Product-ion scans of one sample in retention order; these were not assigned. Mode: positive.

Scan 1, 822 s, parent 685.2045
[429.0854, 100] [359.0279, 69] [156.9843, 46]
[489.0588, 46] [221.0780, 45] [301.0559, 45]
[431.0840, 45] [504.7867, 44] [430.0877, 41]
[625.8622, 41] [304.6915, 39] [149.0406, 38]
[401.0009, 38] [514.7814, 38] [419.9935, 37]
[355.0708, 35] [607.8075, 35] [147.0555, 34]

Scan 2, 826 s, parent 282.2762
[263.9042, 100] [276.9460, 47] [202.0442, 45]
[209.8644, 44] [213.9888, 39] [227.8773, 39]
[237.8747, 37] [168.8754, 34] [207.0722, 29]
[97.0579, 22] [105.0611, 12] [261.1543, 5]

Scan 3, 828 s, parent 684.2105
[359.0246, 100] [431.0788, 67] [430.0837, 63]
[207.0293, 51] [565.1270, 50] [672.1142, 47]
[269.9319, 45] [225.0450, 44] [357.0682, 43]
[362.0291, 43] [545.7811, 42] [109.0215, 39]
[615.7847, 35] [329.2373, 34] [341.0119, 34]
[279.1521, 33] [456.3130, 32] [107.9583, 31]

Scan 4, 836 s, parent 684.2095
[429.0870, 100] [359.0221, 70] [356.0652, 47]
[313.1046, 42] [662.9339, 42] [227.0461, 38]
[359.0598, 37] [523.7902, 36] [167.0498, 31]
[360.0229, 31] [629.7858, 31] [344.9544, 31]
[553.1403, 30] [400.9769, 29] [226.0400, 29]
[430.0815, 29] [489.0687, 29] [492.0530, 29]

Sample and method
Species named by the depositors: Bacteria
MS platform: maXis
Study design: Bacterial isolates from cystic fibrosis sputum were grown on artificial sputum medium or ISP2 medium and profiled by LC-MS/MS. The design allows comparing the same kind of isolates across the two media.
Material: bacterial culture
Health: cystic fibrosis
Method: maXis LC-MS/MS
Medium: ISP2
Title: CF sputum bacterial isolates
